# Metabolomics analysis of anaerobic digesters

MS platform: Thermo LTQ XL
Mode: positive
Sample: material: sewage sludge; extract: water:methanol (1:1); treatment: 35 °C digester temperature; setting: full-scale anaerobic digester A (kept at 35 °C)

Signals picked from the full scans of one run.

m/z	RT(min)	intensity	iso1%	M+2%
164.128	17.56	1.1e4	-	-
89.071	17.58	1.0e4	-	-
146.093	17.59	2.6e4	-	-
164.079	17.59	2.2e4	-	-
206.992	17.59	1.4e4	-	-
479.276	17.59	8.9e3	-	-
140.001	17.61	3.1e5	-	-
166.106	17.61	2.9e5	-	-
287.117	17.61	1.6e5	-	-
164.107	17.61	1.0e5	-	-
146.094	17.61	2.4e4	-	-
104.992	17.61	1.6e4	-	-
309.098	17.61	1.4e4	-	-
176.139	17.61	9.3e3	-	-
286.125	17.61	8.7e3	-	-
99.091	17.62	2.6e4	-	-
673.827	17.62	9.0e3	-	-
463.302	17.64	1.0e4	-	-
140.001	17.67	3.2e5	-	-
163.132	17.67	8.4e3	-	-
286.107	17.68	3.1e4	-	-
98.975	17.68	2.3e4	-	-
82.970	17.68	8.2e3	-	-
164.140	17.70	1.8e4	-	-
243.287	17.70	1.2e4	-	-
104.106	17.70	1.1e4	-	-
305.087	17.70	1.1e4	-	-
192.052	17.70	8.8e3	-	-
64.015	17.71	3.7e5	-	-
140.001	17.71	3.0e5	-	-
288.118	17.71	1.5e4	-	-
158.996	17.73	1.1e5	-	-
150.094	17.73	2.3e4	-	-
157.974	17.74	1.0e4	-	-
158.153	17.77	1.0e4	-	-
60.057	17.77	9.5e3	-	-
164.089	17.77	9.3e3	-	-
114.091	17.79	2.8e4	-	-
164.126	17.79	1.5e4	-	-
286.127	17.79	1.0e4	-	-
286.099	17.79	9.9e3	-	-
202.027	17.79	8.4e3	-	-
140.001	17.80	3.3e5	-	-
181.028	17.80	3.0e5	-	-
402.046	17.80	1.0e4	-	-
164.099	17.82	1.9e4	-	-
306.263	17.82	9.0e3	-	-
158.996	17.83	1.3e5	-	-
164.106	17.83	1.2e5	-	-
81.987	17.83	2.1e4	-	-
193.142	17.83	1.4e4	-	-
167.963	17.83	1.2e4	-	-
149.023	17.83	8.2e3	-	-
325.068	17.85	1.4e4	-	-
278.921	17.86	1.1e4	-	-
286.122	17.89	2.4e4	-	-
146.094	17.89	1.5e4	-	-
146.980	17.91	2.8e4	-	-
326.065	17.91	1.9e4	-	-
164.125	17.91	1.7e4	-	-
77.071	17.91	1.2e4	-	-
164.092	17.91	1.0e4	-	-
236.945	17.91	8.7e3	-	-
206.991	17.92	1.2e4	-	-
287.116	17.94	1.7e5	12	7
124.094	17.95	1.8e4	-	-
316.001	17.95	9.3e3	-	-
144.982	17.97	5.3e4	-	-
268.096	17.97	2.4e4	-	-
101.071	17.97	1.4e4	-	-
414.954	17.97	1.3e4	-	-
195.122	17.98	1.0e4	-	-
130.491	17.98	8.8e3	-	-
146.093	18.00	2.4e4	-	-
101.070	18.00	2.2e4	-	-
105.042	18.01	1.4e4	-	-
309.098	18.01	1.1e4	-	-
286.098	18.01	1.0e4	-	-
83.060	18.01	9.5e3	-	-
310.091	18.03	8.9e3	-	-
324.061	18.03	8.7e3	-	-
146.980	18.04	1.5e4	-	-
267.172	18.04	8.7e3	-	-
164.085	18.04	8.5e3	-	-
146.094	18.06	1.8e4	-	-
139.990	18.10	9.5e3	-	-
256.951	18.10	8.6e3	-	-
158.153	18.10	8.2e3	-	-
268.097	18.11	3.4e4	-	-
165.050	18.11	1.1e4	-	-
96.921	18.11	9.9e3	-	-
88.075	18.13	1.9e5	-	-
164.123	18.13	1.5e4	-	-
309.098	18.13	1.0e4	-	-
158.012	18.14	6.8e4	-	-
59.061	18.14	1.5e4	-	-
81.987	18.16	2.2e4	-	-
463.302	18.16	1.2e4	-	-
99.091	18.17	2.2e4	-	-
193.143	18.17	1.0e4	-	-
141.005	18.17	9.4e3	-	-
60.057	18.17	9.3e3	-	-
267.172	18.17	8.5e3	-	-
59.059	18.19	2.3e4	-	-
414.321	18.19	1.1e4	-	-
178.125	18.20	3.9e4	-	-
326.067	18.20	2.6e4	-	-
414.953	18.20	1.1e4	-	-
325.073	18.23	2.6e4	-	-
184.045	18.23	1.5e4	-	-
164.116	18.25	4.0e4	-	-
286.120	18.25	2.9e4	-	-
286.099	18.25	1.1e4	-	-
100.112	18.25	8.6e3	-	-
262.042	18.25	8.5e3	-	-
164.079	18.26	2.2e4	-	-
81.987	18.26	1.9e4	-	-
104.992	18.26	1.9e4	-	-
104.107	18.26	1.0e4	-	-
269.101	18.26	8.5e3	-	-
141.113	18.26	8.2e3	-	-
164.106	18.28	1.2e5	-	-
164.140	18.28	2.2e4	-	-
288.117	18.28	1.7e4	-	-
200.018	18.28	1.3e4	-	-
192.141	18.29	9.1e4	-	-
158.996	18.29	9.0e4	-	-
146.093	18.29	2.3e4	-	-
164.121	18.29	2.3e4	-	-
305.087	18.29	1.3e4	-	-
222.152	18.29	9.3e3	-	-
172.152	18.29	8.5e3	-	-
199.039	18.31	8.5e4	-	-
325.072	18.31	2.4e4	-	-
164.121	18.31	2.1e4	-	-
164.127	18.31	1.3e4	-	-
241.528	18.34	1.3e4	-	-
158.985	18.34	9.2e3	-	-
609.175	18.35	9.1e3	-	-
196.905	18.35	8.9e3	-	-
458.347	18.38	9.1e3	-	-
219.037	18.38	8.7e3	-	-
120.966	18.40	2.3e4	-	-
130.161	18.40	1.2e4	-	-
354.941	18.40	1.1e4	-	-
217.049	18.43	1.0e4	-	-
100.112	18.43	9.6e3	-	-
326.067	18.46	2.1e4	-	-
164.082	18.46	1.2e4	-	-
158.985	18.47	1.3e4	-	-
211.505	18.47	1.3e4	-	-
124.087	18.47	1.3e4	-	-
194.721	18.47	9.0e3	-	-
140.001	18.49	2.8e5	-	-
77.004	18.49	1.1e4	-	-
176.139	18.49	9.4e3	-	-
278.955	18.49	8.4e3	-	-
286.121	18.50	3.2e4	-	-
81.987	18.50	2.2e4	-	-
193.143	18.50	1.2e4	-	-
163.132	18.50	9.7e3	-	-
268.098	18.52	2.7e4	-	-
286.106	18.52	2.3e4	-	-
146.093	18.52	1.8e4	-	-
289.112	18.52	1.4e4	-	-
406.202	18.52	9.1e3	-	-
164.124	18.53	1.1e4	-	-
218.996	18.55	1.2e4	-	-
158.153	18.55	1.0e4	-	-
286.125	18.55	9.8e3	-	-
89.079	18.55	8.9e3	-	-
309.098	18.56	1.2e4	-	-
104.107	18.58	8.6e3	-	-
370.295	18.61	9.4e3	-	-
325.073	18.62	3.2e4	-	-
268.103	18.62	2.7e4	-	-
146.099	18.62	1.8e4	-	-
200.019	18.62	1.3e4	-	-
89.071	18.62	1.1e4	-	-
157.974	18.62	9.6e3	-	-
286.107	18.64	2.5e4	-	-
286.097	18.64	1.1e4	-	-
267.172	18.64	9.3e3	-	-
326.065	18.65	1.5e4	-	-
149.117	18.65	8.3e3	-	-
114.091	18.67	2.9e4	-	-
200.027	18.67	9.5e3	-	-
243.287	18.68	1.2e4	-	-
164.116	18.70	5.9e4	-	-
286.128	18.70	1.4e4	-	-
112.895	18.70	1.1e4	-	-
206.991	18.70	8.8e3	-	-
178.125	18.71	4.1e4	-	-
120.966	18.71	2.0e4	-	-
286.099	18.71	1.2e4	-	-
100.112	18.71	9.3e3	-	-
166.106	18.73	2.7e5	-	-
183.047	18.73	3.7e4	-	-
384.082	18.73	2.4e4	-	-
135.101	18.73	1.1e4	-	-
